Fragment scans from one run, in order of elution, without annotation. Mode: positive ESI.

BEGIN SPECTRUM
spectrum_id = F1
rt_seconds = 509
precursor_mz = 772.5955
m/z (Th) & Relative intensity \\
95.087 & 231 \\
117.087 & 418 \\
119.084 & 231 \\
173.097 & 253 \\
177.110 & 428 \\
183.098 & 231 \\
189.013 & 297 \\
193.091 & 253 \\
199.023 & 253 \\
221.132 & 253 \\
239.153 & 286 \\
291.892 & 275 \\
317.151 & 275 \\
317.704 & 264 \\
337.100 & 341 \\
347.237 & 242 \\
365.132 & 791 \\
389.219 & 242 \\
441.374 & 264 \\
456.248 & 330 \\
469.351 & 242 \\
497.429 & 275 \\
634.819 & 286 \\
670.616 & 253 \\
755.590 & 1000 \\
756.583 & 769 \\
769.511 & 418 \\
770.593 & 527 \\
END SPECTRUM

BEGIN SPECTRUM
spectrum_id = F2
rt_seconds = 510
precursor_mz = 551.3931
m/z (Th) & Relative intensity \\
115.110 & 201 \\
117.089 & 218 \\
142.119 & 102 \\
173.153 & 439 \\
214.156 & 228 \\
231.195 & 218 \\
249.217 & 136 \\
277.216 & 163 \\
289.232 & 116 \\
295.223 & 425 \\
296.229 & 201 \\
299.237 & 153 \\
301.216 & 157 \\
338.279 & 105 \\
429.284 & 150 \\
505.335 & 126 \\
533.448 & 133 \\
539.909 & 639 \\
540.413 & 596 \\
540.922 & 157 \\
541.415 & 272 \\
542.392 & 381 \\
542.887 & 282 \\
543.389 & 225 \\
548.425 & 850 \\
548.929 & 1000 \\
549.384 & 119 \\
549.425 & 238 \\
END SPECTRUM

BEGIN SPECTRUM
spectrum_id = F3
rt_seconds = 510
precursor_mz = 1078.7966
m/z (Th) & Relative intensity \\
97.067 & 786 \\
128.060 & 786 \\
167.091 & 857 \\
171.099 & 715 \\
201.163 & 822 \\
231.199 & 715 \\
278.214 & 715 \\
289.232 & 893 \\
315.147 & 679 \\
367.275 & 822 \\
369.173 & 715 \\
389.289 & 679 \\
419.995 & 679 \\
420.227 & 965 \\
527.199 & 786 \\
575.496 & 715 \\
589.333 & 679 \\
637.467 & 715 \\
739.402 & 750 \\
741.469 & 679 \\
1036.327 & 857 \\
1061.794 & 1000 \\
1062.823 & 1000 \\
1075.730 & 536 \\
END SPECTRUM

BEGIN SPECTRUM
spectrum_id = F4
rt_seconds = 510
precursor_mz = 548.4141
m/z (Th) & Relative intensity \\
115.111 & 389 \\
173.154 & 406 \\
174.156 & 64 \\
195.145 & 64 \\
214.154 & 105 \\
231.194 & 157 \\
233.174 & 98 \\
243.175 & 143 \\
269.716 & 89 \\
272.196 & 118 \\
289.237 & 125 \\
295.227 & 196 \\
298.741 & 162 \\
327.764 & 77 \\
328.759 & 80 \\
330.247 & 123 \\
348.280 & 64 \\
356.774 & 64 \\
533.451 & 71 \\
538.004 & 64 \\
539.498 & 91 \\
539.912 & 1000 \\
540.415 & 608 \\
540.915 & 321 \\
541.427 & 77 \\
542.391 & 344 \\
542.893 & 182 \\
543.386 & 87 \\
END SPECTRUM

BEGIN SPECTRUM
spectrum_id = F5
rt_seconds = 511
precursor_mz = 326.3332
m/z (Th) & Relative intensity \\
118.971 & 295 \\
135.120 & 269 \\
150.980 & 282 \\
159.134 & 308 \\
182.002 & 244 \\
195.060 & 308 \\
241.029 & 256 \\
243.142 & 256 \\
243.884 & 192 \\
248.915 & 256 \\
263.879 & 308 \\
267.271 & 308 \\
284.290 & 1000 \\
285.271 & 333 \\
285.339 & 359 \\
324.193 & 282 \\
324.329 & 256 \\
END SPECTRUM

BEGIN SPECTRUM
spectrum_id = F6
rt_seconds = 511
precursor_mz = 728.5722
m/z (Th) & Relative intensity \\
89.037 & 246 \\
115.111 & 219 \\
125.063 & 228 \\
135.113 & 404 \\
145.107 & 202 \\
147.094 & 219 \\
163.112 & 465 \\
177.115 & 263 \\
227.131 & 281 \\
249.111 & 237 \\
328.197 & 219 \\
337.101 & 342 \\
338.105 & 588 \\
399.313 & 211 \\
453.246 & 491 \\
454.250 & 333 \\
483.366 & 439 \\
484.368 & 272 \\
568.501 & 211 \\
570.472 & 439 \\
576.006 & 211 \\
591.425 & 211 \\
692.478 & 237 \\
710.494 & 307 \\
711.560 & 1000 \\
712.570 & 430 \\
726.382 & 237 \\
726.516 & 228 \\
END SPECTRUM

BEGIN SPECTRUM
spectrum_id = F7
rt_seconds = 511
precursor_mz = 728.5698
m/z (Th) & Relative intensity \\
117.090 & 277 \\
181.126 & 197 \\
209.118 & 197 \\
227.126 & 839 \\
228.128 & 329 \\
249.106 & 255 \\
337.103 & 372 \\
338.109 & 263 \\
341.338 & 277 \\
353.204 & 255 \\
356.769 & 197 \\
435.233 & 248 \\
453.247 & 1000 \\
454.251 & 343 \\
463.332 & 190 \\
483.367 & 460 \\
492.294 & 219 \\
521.384 & 431 \\
570.473 & 197 \\
691.480 & 190 \\
693.491 & 343 \\
709.504 & 679 \\
710.496 & 190 \\
711.562 & 489 \\
712.559 & 270 \\
713.566 & 299 \\
725.718 & 219 \\
726.513 & 453 \\
END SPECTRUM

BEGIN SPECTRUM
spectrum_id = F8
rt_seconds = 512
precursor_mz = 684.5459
m/z (Th) & Relative intensity \\
109.101 & 202 \\
123.121 & 210 \\
133.087 & 361 \\
141.111 & 176 \\
151.117 & 210 \\
159.085 & 202 \\
182.083 & 193 \\
185.130 & 202 \\
189.084 & 185 \\
196.201 & 210 \\
215.139 & 210 \\
243.155 & 176 \\
245.137 & 210 \\
252.058 & 210 \\
265.163 & 185 \\
327.202 & 218 \\
342.178 & 193 \\
342.347 & 210 \\
349.231 & 185 \\
365.128 & 202 \\
367.142 & 185 \\
371.216 & 202 \\
409.263 & 185 \\
414.223 & 202 \\
415.252 & 252 \\
667.527 & 1000 \\
668.537 & 580 \\
682.375 & 185 \\
END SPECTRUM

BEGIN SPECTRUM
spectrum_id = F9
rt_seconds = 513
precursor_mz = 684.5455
m/z (Th) & Relative intensity \\
121.104 & 112 \\
127.099 & 137 \\
147.099 & 107 \\
177.112 & 234 \\
185.084 & 107 \\
189.180 & 107 \\
193.124 & 157 \\
211.140 & 117 \\
233.177 & 132 \\
249.144 & 107 \\
271.156 & 132 \\
313.262 & 112 \\
337.304 & 107 \\
341.340 & 152 \\
343.253 & 107 \\
384.199 & 122 \\
393.247 & 117 \\
401.215 & 122 \\
407.369 & 213 \\
437.033 & 112 \\
439.197 & 117 \\
523.385 & 152 \\
523.503 & 117 \\
555.371 & 132 \\
666.509 & 112 \\
667.407 & 112 \\
667.532 & 1000 \\
668.546 & 274 \\
END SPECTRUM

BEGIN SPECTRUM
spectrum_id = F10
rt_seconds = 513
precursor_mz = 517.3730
m/z (Th) & Relative intensity \\
95.087 & 408 \\
99.046 & 369 \\
109.099 & 290 \\
123.114 & 316 \\
129.057 & 263 \\
142.114 & 276 \\
150.038 & 250 \\
177.082 & 276 \\
179.147 & 303 \\
185.111 & 250 \\
204.147 & 276 \\
229.141 & 461 \\
233.113 & 1000 \\
241.212 & 303 \\
261.138 & 197 \\
267.320 & 290 \\
282.058 & 276 \\
283.961 & 290 \\
313.258 & 250 \\
321.181 & 276 \\
354.010 & 250 \\
419.365 & 211 \\
480.388 & 224 \\
481.385 & 395 \\
490.796 & 276 \\
497.412 & 250 \\
512.611 & 276 \\
515.361 & 908 \\
END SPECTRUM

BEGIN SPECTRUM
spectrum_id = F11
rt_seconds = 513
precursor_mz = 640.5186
m/z (Th) & Relative intensity \\
117.090 & 183 \\
119.047 & 192 \\
133.086 & 183 \\
135.104 & 208 \\
151.105 & 192 \\
174.137 & 242 \\
221.135 & 258 \\
236.171 & 183 \\
245.134 & 192 \\
259.169 & 200 \\
309.224 & 183 \\
327.208 & 208 \\
341.339 & 192 \\
342.082 & 200 \\
371.229 & 250 \\
372.243 & 242 \\
411.353 & 267 \\
415.359 & 192 \\
471.343 & 192 \\
527.509 & 192 \\
536.138 & 192 \\
582.840 & 200 \\
589.483 & 217 \\
623.510 & 1000 \\
624.515 & 600 \\
625.511 & 250 \\
637.469 & 233 \\
638.480 & 250 \\
END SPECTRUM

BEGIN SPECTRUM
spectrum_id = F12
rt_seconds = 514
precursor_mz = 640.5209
m/z (Th) & Relative intensity \\
109.064 & 123 \\
133.085 & 134 \\
147.112 & 96 \\
173.152 & 88 \\
177.112 & 222 \\
211.148 & 92 \\
245.174 & 88 \\
266.180 & 100 \\
268.117 & 92 \\
279.197 & 92 \\
297.307 & 88 \\
310.309 & 96 \\
327.254 & 84 \\
341.337 & 115 \\
353.285 & 100 \\
357.227 & 103 \\
367.216 & 92 \\
367.251 & 119 \\
371.222 & 130 \\
385.225 & 96 \\
385.370 & 126 \\
537.451 & 88 \\
605.471 & 142 \\
621.464 & 146 \\
623.507 & 1000 \\
624.516 & 264 \\
625.516 & 195 \\
637.474 & 103 \\
END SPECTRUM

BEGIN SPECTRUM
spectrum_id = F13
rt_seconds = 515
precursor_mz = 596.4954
m/z (Th) & Relative intensity \\
133.085 & 82 \\
141.110 & 71 \\
145.098 & 54 \\
153.100 & 41 \\
177.113 & 62 \\
178.113 & 47 \\
193.119 & 68 \\
221.135 & 97 \\
263.237 & 41 \\
265.169 & 47 \\
283.163 & 41 \\
297.318 & 71 \\
327.195 & 152 \\
328.209 & 52 \\
341.339 & 79 \\
345.208 & 43 \\
385.367 & 66 \\
405.351 & 84 \\
534.243 & 43 \\
553.433 & 63 \\
579.482 & 1000 \\
580.485 & 305 \\
581.488 & 123 \\
581.539 & 47 \\
END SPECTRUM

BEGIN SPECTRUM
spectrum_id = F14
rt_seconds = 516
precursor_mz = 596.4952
m/z (Th) & Relative intensity \\
94.065 & 45 \\
113.135 & 66 \\
121.069 & 49 \\
133.086 & 82 \\
175.114 & 54 \\
177.109 & 137 \\
183.139 & 41 \\
221.135 & 148 \\
223.183 & 43 \\
265.171 & 64 \\
299.282 & 49 \\
305.209 & 47 \\
317.247 & 41 \\
327.202 & 161 \\
338.119 & 51 \\
341.342 & 75 \\
357.333 & 79 \\
385.361 & 86 \\
421.331 & 49 \\
423.376 & 47 \\
577.476 & 58 \\
578.911 & 41 \\
579.481 & 1000 \\
580.489 & 137 \\
581.479 & 51 \\
582.495 & 54 \\
END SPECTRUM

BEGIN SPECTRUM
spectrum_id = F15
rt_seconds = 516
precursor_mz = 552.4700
m/z (Th) & Relative intensity \\
111.016 & 67 \\
133.084 & 214 \\
135.084 & 52 \\
156.179 & 57 \\
170.198 & 60 \\
177.110 & 102 \\
221.136 & 236 \\
239.142 & 52 \\
243.177 & 55 \\
257.153 & 52 \\
283.174 & 276 \\
284.176 & 197 \\
285.172 & 55 \\
301.222 & 62 \\
337.304 & 77 \\
341.341 & 85 \\
342.348 & 60 \\
415.983 & 62 \\
429.391 & 72 \\
469.222 & 67 \\
499.365 & 55 \\
532.430 & 55 \\
535.456 & 1000 \\
536.459 & 371 \\
536.975 & 60 \\
537.455 & 124 \\
550.367 & 92 \\
550.649 & 65 \\
END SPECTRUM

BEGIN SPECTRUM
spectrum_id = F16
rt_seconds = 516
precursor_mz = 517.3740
m/z (Th) & Relative intensity \\
115.980 & 615 \\
121.030 & 590 \\
133.099 & 615 \\
135.084 & 769 \\
171.010 & 667 \\
187.026 & 564 \\
190.915 & 641 \\
207.092 & 513 \\
223.165 & 744 \\
281.067 & 538 \\
321.169 & 872 \\
322.107 & 538 \\
327.078 & 538 \\
335.113 & 513 \\
342.104 & 513 \\
363.220 & 590 \\
365.127 & 513 \\
377.193 & 564 \\
387.687 & 590 \\
466.334 & 1000 \\
466.835 & 821 \\
467.339 & 564 \\
468.327 & 513 \\
477.849 & 513 \\
498.370 & 564 \\
514.425 & 615 \\
515.337 & 949 \\
515.367 & 615 \\
END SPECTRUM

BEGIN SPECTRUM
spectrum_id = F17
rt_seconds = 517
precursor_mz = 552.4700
m/z (Th) & Relative intensity \\
111.114 & 75 \\
117.090 & 62 \\
137.064 & 62 \\
137.094 & 134 \\
163.081 & 72 \\
177.110 & 105 \\
193.124 & 64 \\
221.138 & 102 \\
222.139 & 62 \\
236.126 & 64 \\
244.173 & 64 \\
265.169 & 75 \\
283.171 & 255 \\
298.282 & 64 \\
299.059 & 64 \\
313.304 & 62 \\
327.190 & 67 \\
341.340 & 182 \\
357.336 & 89 \\
385.367 & 89 \\
386.361 & 64 \\
406.352 & 75 \\
528.117 & 59 \\
535.455 & 1000 \\
535.568 & 59 \\
536.457 & 391 \\
537.463 & 228 \\
550.624 & 94 \\
END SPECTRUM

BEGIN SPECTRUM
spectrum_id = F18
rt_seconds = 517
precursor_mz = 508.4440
m/z (Th) & Relative intensity \\
111.081 & 48 \\
115.077 & 45 \\
129.057 & 45 \\
133.086 & 177 \\
139.003 & 58 \\
157.104 & 48 \\
158.073 & 71 \\
165.088 & 48 \\
177.110 & 71 \\
178.113 & 48 \\
181.089 & 48 \\
183.208 & 56 \\
195.142 & 52 \\
195.199 & 52 \\
223.139 & 48 \\
228.138 & 54 \\
237.217 & 48 \\
239.149 & 274 \\
253.290 & 73 \\
255.911 & 50 \\
341.344 & 58 \\
465.397 & 58 \\
477.337 & 48 \\
491.431 & 1000 \\
492.434 & 359 \\
492.970 & 48 \\
493.391 & 71 \\
493.435 & 82 \\
END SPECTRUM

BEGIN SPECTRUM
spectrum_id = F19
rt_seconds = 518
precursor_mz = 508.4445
m/z (Th) & Relative intensity \\
133.087 & 82 \\
195.124 & 41 \\
239.148 & 320 \\
240.152 & 48 \\
297.311 & 48 \\
341.341 & 74 \\
403.370 & 55 \\
491.431 & 1000 \\
492.434 & 483 \\
493.440 & 90 \\
END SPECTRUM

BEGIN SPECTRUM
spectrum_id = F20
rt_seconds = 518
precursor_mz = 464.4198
m/z (Th) & Relative intensity \\
122.077 & 42 \\
133.085 & 97 \\
135.091 & 41 \\
143.104 & 42 \\
177.112 & 71 \\
187.020 & 46 \\
195.124 & 343 \\
195.814 & 46 \\
253.290 & 58 \\
341.339 & 48 \\
371.178 & 42 \\
424.293 & 42 \\
445.346 & 57 \\
447.402 & 1000 \\
448.406 & 216 \\
448.479 & 48 \\
449.411 & 71 \\
END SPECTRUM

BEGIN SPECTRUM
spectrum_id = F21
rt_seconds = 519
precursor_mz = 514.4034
m/z (Th) & Relative intensity \\
93.068 & 512 \\
99.042 & 581 \\
116.058 & 512 \\
121.104 & 512 \\
135.114 & 465 \\
147.116 & 488 \\
157.092 & 488 \\
167.107 & 1000 \\
175.111 & 512 \\
176.113 & 488 \\
181.124 & 512 \\
192.964 & 535 \\
195.108 & 558 \\
209.062 & 558 \\
209.117 & 581 \\
225.187 & 512 \\
235.134 & 512 \\
239.169 & 651 \\
239.237 & 535 \\
270.058 & 558 \\
315.154 & 512 \\
323.332 & 512 \\
456.799 & 512 \\
471.007 & 558 \\
471.365 & 535 \\
481.377 & 860 \\
494.401 & 488 \\
494.463 & 628 \\
END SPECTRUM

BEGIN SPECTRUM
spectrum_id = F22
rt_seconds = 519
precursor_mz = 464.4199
m/z (Th) & Relative intensity \\
133.085 & 81 \\
141.164 & 42 \\
177.111 & 59 \\
195.123 & 329 \\
447.403 & 1000 \\
448.405 & 306 \\
449.413 & 68 \\
END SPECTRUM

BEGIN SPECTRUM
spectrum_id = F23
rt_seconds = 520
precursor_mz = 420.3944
m/z (Th) & Relative intensity \\
127.151 & 81 \\
133.086 & 158 \\
149.020 & 64 \\
151.096 & 1000 \\
152.099 & 81 \\
153.027 & 56 \\
155.173 & 58 \\
156.057 & 44 \\
169.112 & 44 \\
169.164 & 46 \\
169.195 & 71 \\
171.133 & 69 \\
177.175 & 44 \\
183.206 & 69 \\
193.155 & 50 \\
217.156 & 52 \\
231.181 & 46 \\
243.173 & 46 \\
337.293 & 44 \\
341.341 & 73 \\
342.363 & 44 \\
368.238 & 54 \\
377.322 & 75 \\
378.832 & 52 \\
403.377 & 738 \\
403.444 & 50 \\
404.388 & 208 \\
405.378 & 98 \\
END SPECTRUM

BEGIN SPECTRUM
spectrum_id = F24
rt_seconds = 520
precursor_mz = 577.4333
m/z (Th) & Relative intensity \\
115.112 & 230 \\
117.090 & 181 \\
141.113 & 147 \\
173.153 & 317 \\
174.161 & 102 \\
175.133 & 128 \\
191.102 & 98 \\
231.197 & 155 \\
233.178 & 91 \\
243.171 & 98 \\
272.199 & 170 \\
289.240 & 98 \\
327.787 & 106 \\
337.102 & 113 \\
553.948 & 94 \\
562.506 & 117 \\
568.933 & 1000 \\
568.990 & 109 \\
569.434 & 502 \\
569.937 & 234 \\
569.981 & 106 \\
570.442 & 230 \\
571.407 & 294 \\
571.911 & 226 \\
571.996 & 94 \\
572.405 & 125 \\
572.490 & 91 \\
575.431 & 189 \\
END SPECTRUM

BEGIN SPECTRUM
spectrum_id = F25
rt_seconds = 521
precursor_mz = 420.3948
m/z (Th) & Relative intensity \\
107.073 & 82 \\
107.966 & 57 \\
111.116 & 63 \\
127.141 & 52 \\
133.087 & 260 \\
141.163 & 63 \\
151.096 & 1000 \\
151.836 & 63 \\
152.099 & 167 \\
172.140 & 52 \\
174.097 & 55 \\
177.111 & 68 \\
184.208 & 63 \\
236.024 & 55 \\
253.292 & 71 \\
315.323 & 71 \\
327.704 & 52 \\
362.337 & 68 \\
367.136 & 57 \\
377.330 & 66 \\
378.012 & 63 \\
385.344 & 68 \\
401.198 & 76 \\
402.761 & 66 \\
403.377 & 921 \\
404.379 & 413 \\
405.389 & 161 \\
406.929 & 55 \\
END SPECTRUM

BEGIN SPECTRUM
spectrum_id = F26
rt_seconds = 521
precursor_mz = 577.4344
m/z (Th) & Relative intensity \\
115.111 & 178 \\
117.089 & 183 \\
141.111 & 89 \\
173.152 & 268 \\
174.154 & 161 \\
203.148 & 72 \\
214.152 & 161 \\
231.192 & 116 \\
233.172 & 123 \\
269.719 & 164 \\
271.228 & 70 \\
275.175 & 67 \\
289.240 & 96 \\
299.242 & 92 \\
337.112 & 65 \\
369.264 & 108 \\
397.384 & 96 \\
414.831 & 106 \\
417.326 & 65 \\
502.390 & 70 \\
564.376 & 72 \\
568.933 & 1000 \\
569.432 & 759 \\
569.937 & 243 \\
571.410 & 345 \\
571.908 & 222 \\
572.414 & 92 \\
END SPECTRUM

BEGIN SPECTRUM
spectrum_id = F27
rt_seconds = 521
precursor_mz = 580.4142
m/z (Th) & Relative intensity \\
115.072 & 73 \\
115.111 & 117 \\
117.092 & 68 \\
173.152 & 432 \\
175.130 & 63 \\
214.154 & 88 \\
231.195 & 185 \\
244.179 & 57 \\
261.211 & 63 \\
269.723 & 143 \\
289.237 & 70 \\
301.215 & 66 \\
385.794 & 86 \\
405.328 & 75 \\
429.281 & 63 \\
487.319 & 61 \\
543.382 & 73 \\
568.935 & 432 \\
569.433 & 522 \\
569.939 & 269 \\
570.427 & 113 \\
571.412 & 301 \\
571.911 & 158 \\
572.417 & 151 \\
576.891 & 59 \\
577.447 & 1000 \\
577.944 & 759 \\
578.448 & 520 \\
END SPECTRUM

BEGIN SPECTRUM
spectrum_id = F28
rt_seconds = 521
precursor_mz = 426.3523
m/z (Th) & Relative intensity \\
119.088 & 1000 \\
131.004 & 678 \\
146.102 & 821 \\
187.145 & 750 \\
214.222 & 1000 \\
237.119 & 857 \\
269.189 & 750 \\
285.262 & 678 \\
313.314 & 750 \\
337.066 & 750 \\
344.059 & 821 \\
357.234 & 714 \\
406.352 & 678 \\
423.291 & 678 \\
424.403 & 821 \\
424.431 & 786 \\
END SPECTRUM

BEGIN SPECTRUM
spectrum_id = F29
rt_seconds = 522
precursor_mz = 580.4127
m/z (Th) & Relative intensity \\
115.112 & 121 \\
117.091 & 164 \\
141.113 & 95 \\
173.152 & 334 \\
175.132 & 80 \\
231.197 & 182 \\
233.170 & 101 \\
243.167 & 88 \\
251.180 & 110 \\
261.203 & 82 \\
269.718 & 125 \\
289.238 & 82 \\
291.213 & 106 \\
298.743 & 123 \\
299.236 & 140 \\
327.754 & 89 \\
328.264 & 116 \\
568.933 & 509 \\
569.434 & 447 \\
569.932 & 246 \\
570.071 & 82 \\
570.438 & 84 \\
571.411 & 300 \\
571.912 & 335 \\
572.411 & 212 \\
577.444 & 988 \\
577.948 & 1000 \\
578.449 & 738 \\
END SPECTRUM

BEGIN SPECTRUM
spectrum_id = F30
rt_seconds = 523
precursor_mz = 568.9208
m/z (Th) & Relative intensity \\
115.112 & 260 \\
117.091 & 142 \\
137.099 & 107 \\
159.137 & 161 \\
173.153 & 1000 \\
175.132 & 142 \\
231.194 & 161 \\
233.172 & 188 \\
241.196 & 103 \\
264.263 & 169 \\
269.716 & 513 \\
277.177 & 260 \\
282.271 & 142 \\
289.238 & 333 \\
293.173 & 176 \\
298.741 & 260 \\
299.239 & 107 \\
309.224 & 123 \\
327.760 & 326 \\
336.767 & 107 \\
356.780 & 153 \\
357.783 & 149 \\
405.334 & 103 \\
415.346 & 123 \\
429.274 & 123 \\
452.830 & 107 \\
552.487 & 337 \\
566.453 & 123 \\
END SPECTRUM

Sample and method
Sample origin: Homo sapiens
Instrument: maXis
Study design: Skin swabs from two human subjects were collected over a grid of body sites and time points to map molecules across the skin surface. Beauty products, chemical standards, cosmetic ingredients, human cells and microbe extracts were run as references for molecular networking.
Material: skin swab
Data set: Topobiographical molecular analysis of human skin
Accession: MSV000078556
